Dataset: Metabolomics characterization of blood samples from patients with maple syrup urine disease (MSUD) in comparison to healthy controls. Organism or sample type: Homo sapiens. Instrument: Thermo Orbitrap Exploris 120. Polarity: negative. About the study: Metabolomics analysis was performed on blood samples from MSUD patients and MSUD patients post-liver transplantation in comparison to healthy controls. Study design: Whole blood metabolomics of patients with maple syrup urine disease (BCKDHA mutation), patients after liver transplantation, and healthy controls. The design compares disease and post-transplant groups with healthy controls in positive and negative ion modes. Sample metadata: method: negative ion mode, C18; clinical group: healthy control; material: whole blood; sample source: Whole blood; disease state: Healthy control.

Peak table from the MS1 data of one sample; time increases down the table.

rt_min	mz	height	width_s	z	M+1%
3.03	723.6339	6.3e4	11	-	-
3.03	479.3743	6.2e4	3	-	-
3.03	255.2414	6.1e4	4	-	-
3.03	806.6264	5.5e4	19	-	-
3.03	618.4588	5.4e4	5	-	-
3.03	832.5112	6.0e5	7	-	-
3.03	479.3202	2.8e5	3	1	32
3.03	815.6284	1.8e5	11	-	-
3.03	832.5477	1.3e5	8	1	48
3.03	173.1183	7.1e4	16	-	-
3.04	855.6591	1.6e5	11	1	53
3.04	556.4664	5.8e4	11	-	-
3.04	213.1496	4.9e4	15	-	-
3.04	204.0176	4.7e4	4	-	-
3.04	491.3595	3.5e5	60	-	-
3.04	425.3638	1.0e5	4	-	-
3.04	849.4875	7.0e4	6	-	-
3.04	720.6154	6.7e4	9	-	-
3.04	149.0343	4.6e4	2	-	-
3.05	856.6069	1.1e5	9	-	-
3.05	832.5712	9.5e4	3	-	-
3.05	255.2422	6.1e4	2	-	-
3.05	397.3324	2.0e5	4	-	-
3.05	450.3156	4.4e4	7	-	-
3.06	127.0013	7.0e5	8	1	7
3.06	135.8948	8.0e4	15	-	-
3.06	83.5058	1.2e5	12	-	-
3.06	821.6424	9.0e4	39	-	-
3.06	801.6128	6.2e4	8	-	-
3.06	299.1491	5.9e4	9	-	-
3.06	201.0420	5.4e4	4	-	-
3.06	119.0237	5.0e4	8	-	-
3.06	183.1026	4.9e4	1	-	-
3.06	125.9003	4.5e4	5	-	-
3.07	90.7312	3.1e5	1	-	-
3.07	313.1647	1.0e5	45	-	-
3.07	893.6807	6.2e4	35	-	-
3.07	593.4789	5.8e4	14	-	-
3.07	829.6432	5.7e4	5	-	-
3.07	185.1183	5.4e4	16	-	-
3.07	764.5447	2.7e5	6	1	51
3.07	79.0176	5.8e4	21	-	-
3.08	463.3282	6.7e5	55	-	-
3.08	817.6316	4.9e4	4	-	-
3.08	187.0612	4.6e4	2	-	-
3.08	127.0013	6.7e5	2	-	-
3.08	869.6753	5.1e5	21	1	59
3.08	255.2240	6.3e4	4	-	-
3.08	90.0277	5.0e4	6	-	-
3.08	398.3358	4.6e4	4	-	-
3.09	158.9118	7.3e4	3	-	-
3.09	537.3607	5.7e4	13	-	-
3.09	157.9010	4.6e4	2	-	-
3.09	115.0401	5.3e4	16	-	-
3.09	152.9863	5.0e4	13	-	-
3.09	90.8427	4.0e5	2	-	-
3.09	531.4421	1.1e5	11	1	55
3.09	570.3827	6.5e4	8	-	-
3.09	776.5999	6.4e4	10	-	-
3.10	83.3943	2.9e5	12	-	-
3.10	536.3569	1.6e5	8	-	-
3.10	571.3792	9.4e4	4	-	-
3.10	490.3792	8.6e4	11	-	-
3.10	535.3606	7.7e4	11	-	-
3.10	115.9207	5.6e5	3	-	-
3.10	824.5447	4.8e5	7	1	56
3.10	168.0302	5.6e4	2	-	-
3.10	162.0296	4.6e4	6	-	-
3.11	337.3114	6.1e5	4	-	-
3.11	101.9337	3.6e5	3	-	-
3.11	199.1704	7.1e4	32	-	-
3.11	791.6182	6.8e4	9	-	-
3.11	212.9792	5.8e4	4	-	-
3.11	508.3748	5.2e4	3	-	-
3.11	120.0316	4.9e5	4	-	-
3.11	793.5348	1.1e5	9	-	-
3.11	769.5588	1.1e5	13	-	-
3.11	678.5396	1.1e5	8	-	-
3.11	475.3602	6.6e4	9	-	-
3.12	489.3755	2.5e5	9	-	-
3.12	327.1804	1.1e5	21	-	-
3.12	171.0297	5.6e4	17	-	-
3.12	363.3269	3.0e5	4	1	28
3.12	555.4632	1.5e5	4	-	-
3.12	753.5531	1.5e5	9	-	-
3.12	90.9542	1.3e5	7	-	-
3.12	619.4616	1.1e5	12	-	-
3.12	851.6000	5.8e4	11	-	-
3.12	173.0819	5.1e4	13	-	-
3.13	861.5497	5.3e5	8	1	51
3.13	899.5828	2.6e5	10	-	-
3.13	89.1739	2.5e5	8	-	-
3.13	677.5363	2.1e5	11	-	-
3.13	461.3637	1.7e5	5	-	-
3.13	338.3147	1.7e5	5	-	-
3.13	820.5867	1.6e5	7	-	-
3.13	888.5066	9.9e4	10	-	-
3.13	187.0976	9.7e4	18	-	-
3.13	826.5239	5.5e4	5	-	-
3.13	873.7036	5.1e4	3	-	-
